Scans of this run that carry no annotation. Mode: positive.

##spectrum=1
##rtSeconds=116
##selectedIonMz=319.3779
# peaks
Peak: 164.0328 / 9
Peak: 187.0401 / 13
Peak: 203.0796 / 5
Peak: 211.0081 / 20
Peak: 231.0184 / 20
Peak: 233.0460 / 9
Peak: 247.0742 / 7
Peak: 249.0484 / 22
Peak: 257.0263 / 18
Peak: 265.0678 / 18
Peak: 266.1350 / 6
Peak: 267.0222 / 16
Peak: 267.7425 / 5
Peak: 283.0934 / 94
Peak: 284.0961 / 26
Peak: 301.0963 / 100
Peak: 302.0505 / 21
Peak: 308.9282 / 5

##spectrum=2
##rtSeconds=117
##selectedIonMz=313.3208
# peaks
Peak: 100.0538 / 18
Peak: 103.0841 / 39
Peak: 110.0221 / 45
Peak: 114.0844 / 16
Peak: 117.9903 / 25
Peak: 123.0666 / 14
Peak: 125.1148 / 15
Peak: 136.8664 / 41
Peak: 137.0814 / 14
Peak: 169.1469 / 36
Peak: 170.9590 / 14
Peak: 172.1155 / 8
Peak: 173.1110 / 6
Peak: 187.0498 / 5
Peak: 213.2089 / 22
Peak: 221.9274 / 15
Peak: 228.0516 / 10
Peak: 228.2430 / 30
Peak: 240.0535 / 47
Peak: 240.2843 / 22
Peak: 240.9908 / 100
Peak: 245.0534 / 20
Peak: 251.1559 / 23
Peak: 257.2090 / 42
Peak: 266.9594 / 42
Peak: 267.1873 / 28
Peak: 272.3033 / 20
Peak: 284.2388 / 8
Peak: 289.9554 / 8
Peak: 293.1153 / 27
Peak: 295.2094 / 49
Peak: 304.9903 / 50

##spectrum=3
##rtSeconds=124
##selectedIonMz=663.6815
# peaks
Peak: 333.9725 / 9
Peak: 336.2093 / 5
Peak: 426.1157 / 6
Peak: 495.1690 / 33
Peak: 496.1906 / 26
Peak: 514.0220 / 5
Peak: 537.1825 / 9
Peak: 544.2422 / 7
Peak: 549.1647 / 6
Peak: 551.2526 / 78
Peak: 552.2818 / 35
Peak: 553.3511 / 9
Peak: 600.1176 / 7
Peak: 601.2574 / 9
Peak: 607.3431 / 100
Peak: 607.8961 / 13
Peak: 608.3507 / 29
Peak: 609.1331 / 11
Peak: 617.7431 / 8
Peak: 628.4904 / 5
Peak: 643.9283 / 8
Peak: 644.9027 / 8
Peak: 647.3662 / 6

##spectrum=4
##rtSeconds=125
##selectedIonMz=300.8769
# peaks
Peak: 128.9280 / 8
Peak: 133.1393 / 13
Peak: 162.9904 / 5
Peak: 203.0223 / 4
Peak: 208.0532 / 10
Peak: 217.0004 / 9
Peak: 224.9594 / 11
Peak: 225.1545 / 8
Peak: 231.0029 / 10
Peak: 239.0500 / 7
Peak: 243.1157 / 4
Peak: 255.0771 / 8
Peak: 258.2407 / 6
Peak: 263.2452 / 8
Peak: 265.0824 / 12
Peak: 266.0220 / 10
Peak: 270.9594 / 9
Peak: 281.0904 / 22
Peak: 282.0533 / 19
Peak: 283.0594 / 100
Peak: 284.0286 / 20
Peak: 284.9496 / 8
Peak: 286.9592 / 6

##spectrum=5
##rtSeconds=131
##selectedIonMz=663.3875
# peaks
Peak: 255.0531 / 6
Peak: 267.0529 / 5
Peak: 336.0628 / 21
Peak: 427.1170 / 7
Peak: 495.2051 / 48
Peak: 496.1092 / 11
Peak: 496.3092 / 7
Peak: 496.4621 / 5
Peak: 497.3268 / 8
Peak: 534.7404 / 7
Peak: 549.2600 / 16
Peak: 551.2615 / 100
Peak: 552.2914 / 26
Peak: 553.2408 / 6
Peak: 554.6489 / 7
Peak: 573.0104 / 8
Peak: 579.8352 / 4
Peak: 600.1162 / 6
Peak: 607.2798 / 88
Peak: 607.5154 / 28
Peak: 608.2903 / 44
Peak: 608.5043 / 4
Peak: 615.8348 / 4
Peak: 616.1505 / 5
Peak: 618.1016 / 6
Peak: 622.2094 / 5
Peak: 626.1159 / 10
Peak: 643.9816 / 14
Peak: 645.8113 / 5
Peak: 647.5239 / 4
Peak: 648.4320 / 9

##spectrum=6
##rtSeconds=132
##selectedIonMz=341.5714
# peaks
Peak: 103.0743 / 16
Peak: 110.0795 / 23
Peak: 110.9593 / 32
Peak: 137.0661 / 7
Peak: 149.0475 / 37
Peak: 157.0218 / 13
Peak: 198.9225 / 5
Peak: 199.1240 / 8
Peak: 228.0530 / 56
Peak: 236.0529 / 43
Peak: 243.0218 / 42
Peak: 246.1114 / 5
Peak: 247.1469 / 42
Peak: 266.1468 / 5
Peak: 266.9905 / 13
Peak: 267.2460 / 19
Peak: 282.1774 / 47
Peak: 284.0839 / 19
Peak: 285.3342 / 46
Peak: 297.1784 / 10
Peak: 307.1443 / 13
Peak: 310.3347 / 43
Peak: 322.1772 / 100
Peak: 323.3009 / 55
Peak: 324.6780 / 33
Peak: 326.7092 / 19

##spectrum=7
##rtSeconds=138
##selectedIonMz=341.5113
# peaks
Peak: 111.1349 / 23
Peak: 112.1110 / 11
Peak: 120.9902 / 17
Peak: 131.1471 / 33
Peak: 159.1460 / 12
Peak: 167.0840 / 20
Peak: 177.1140 / 8
Peak: 178.9594 / 58
Peak: 199.0509 / 12
Peak: 223.1412 / 5
Peak: 227.0843 / 67
Peak: 229.0219 / 47
Peak: 242.1139 / 10
Peak: 255.0399 / 31
Peak: 268.1528 / 11
Peak: 274.8660 / 16
Peak: 281.2992 / 5
Peak: 282.3278 / 8
Peak: 284.7396 / 10
Peak: 298.0843 / 21
Peak: 300.7414 / 24
Peak: 307.9595 / 100
Peak: 312.0836 / 19
Peak: 312.2820 / 13
Peak: 321.3011 / 22
Peak: 323.2720 / 68
Peak: 323.9550 / 7
Peak: 336.1155 / 14

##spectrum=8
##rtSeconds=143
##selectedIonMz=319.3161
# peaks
Peak: 125.0531 / 11
Peak: 151.0627 / 11
Peak: 160.9906 / 6
Peak: 165.1551 / 7
Peak: 175.0216 / 5
Peak: 181.0378 / 8
Peak: 187.1671 / 13
Peak: 187.9904 / 4
Peak: 204.9026 / 5
Peak: 211.0222 / 6
Peak: 226.9385 / 4
Peak: 229.0844 / 7
Peak: 230.9606 / 29
Peak: 248.1159 / 4
Peak: 248.9483 / 32
Peak: 257.2064 / 7
Peak: 265.0854 / 6
Peak: 267.1390 / 20
Peak: 274.1153 / 6
Peak: 275.0397 / 13
Peak: 282.0529 / 4
Peak: 283.0634 / 93
Peak: 284.0831 / 17
Peak: 291.1779 / 6
Peak: 300.1688 / 9
Peak: 301.1006 / 100
Peak: 302.1606 / 29
Peak: 303.2404 / 6

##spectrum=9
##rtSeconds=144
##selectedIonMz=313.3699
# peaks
Peak: 111.0489 / 6
Peak: 123.1459 / 12
Peak: 137.1773 / 14
Peak: 145.0659 / 94
Peak: 155.8960 / 49
Peak: 159.1152 / 23
Peak: 162.1730 / 7
Peak: 165.0715 / 56
Peak: 177.0533 / 9
Peak: 183.1783 / 68
Peak: 197.2353 / 8
Peak: 228.0724 / 28
Peak: 238.0844 / 47
Peak: 251.8336 / 26
Peak: 253.0844 / 38
Peak: 253.8659 / 29
Peak: 257.1409 / 9
Peak: 258.1760 / 15
Peak: 262.8344 / 37
Peak: 266.2715 / 22
Peak: 267.0220 / 56
Peak: 269.1468 / 100
Peak: 270.2711 / 42
Peak: 277.1468 / 19
Peak: 279.0844 / 76
Peak: 281.9906 / 77
Peak: 284.1777 / 20
Peak: 285.9853 / 6
Peak: 295.1746 / 52
Peak: 296.2091 / 21
Peak: 297.0805 / 7
Peak: 303.1141 / 18

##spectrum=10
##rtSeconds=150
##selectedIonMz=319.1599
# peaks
Peak: 128.0218 / 7
Peak: 164.9587 / 5
Peak: 177.0184 / 10
Peak: 177.1516 / 8
Peak: 190.0845 / 6
Peak: 203.0508 / 9
Peak: 213.0230 / 6
Peak: 216.8114 / 7
Peak: 217.0135 / 17
Peak: 218.1156 / 10
Peak: 222.8661 / 5
Peak: 230.9838 / 78
Peak: 232.0226 / 8
Peak: 249.0205 / 27
Peak: 249.9283 / 9
Peak: 254.1152 / 6
Peak: 257.0671 / 8
Peak: 258.1780 / 5
Peak: 266.0737 / 6
Peak: 267.0466 / 22
Peak: 267.9603 / 10
Peak: 273.1191 / 13
Peak: 283.1044 / 63
Peak: 284.1235 / 11
Peak: 290.0218 / 4
Peak: 299.1955 / 16
Peak: 300.0076 / 5
Peak: 301.0782 / 100
Peak: 301.8618 / 17
Peak: 302.1260 / 19

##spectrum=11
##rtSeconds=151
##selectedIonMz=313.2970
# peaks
Peak: 102.9893 / 50
Peak: 123.1314 / 44
Peak: 125.0787 / 65
Peak: 133.1158 / 53
Peak: 135.0844 / 26
Peak: 137.1460 / 23
Peak: 139.1157 / 54
Peak: 145.0218 / 26
Peak: 149.0214 / 16
Peak: 150.9602 / 19
Peak: 194.9897 / 15
Peak: 198.1778 / 21
Peak: 201.0716 / 30
Peak: 213.0515 / 10
Peak: 219.2721 / 52
Peak: 227.1156 / 30
Peak: 239.2462 / 33
Peak: 239.9878 / 5
Peak: 251.1849 / 28
Peak: 257.1469 / 32
Peak: 259.1156 / 100
Peak: 268.1157 / 39
Peak: 274.8978 / 68
Peak: 276.3095 / 12
Peak: 279.3030 / 43
Peak: 293.9901 / 18
Peak: 294.1957 / 4
Peak: 295.0775 / 56
Peak: 297.1147 / 13
Peak: 302.8663 / 30

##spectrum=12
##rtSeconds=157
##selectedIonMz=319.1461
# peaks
Peak: 148.9903 / 6
Peak: 167.0983 / 10
Peak: 179.0845 / 6
Peak: 181.1335 / 5
Peak: 188.9904 / 4
Peak: 217.1064 / 17
Peak: 225.9592 / 4
Peak: 228.9282 / 9
Peak: 230.9550 / 17
Peak: 231.2468 / 8
Peak: 232.0604 / 6
Peak: 241.1542 / 5
Peak: 248.9706 / 16
Peak: 254.9594 / 5
Peak: 257.1528 / 13
Peak: 265.0849 / 4
Peak: 266.8468 / 14
Peak: 267.1041 / 8
Peak: 275.1157 / 5
Peak: 283.0583 / 84
Peak: 284.1230 / 21
Peak: 291.0530 / 5
Peak: 299.2486 / 24
Peak: 300.2762 / 8
Peak: 301.0955 / 100
Peak: 302.1411 / 26

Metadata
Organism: Fungi
Mass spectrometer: amaZon X
Preparation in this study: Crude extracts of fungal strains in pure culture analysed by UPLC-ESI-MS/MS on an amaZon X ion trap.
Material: crude extract of pure fungal culture
Setting: root endosphere isolate
Method: UPLC-ESI-MS/MS, amaZon X
Title: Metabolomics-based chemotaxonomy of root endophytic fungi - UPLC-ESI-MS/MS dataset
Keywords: Endophytes, Fungi
Accession: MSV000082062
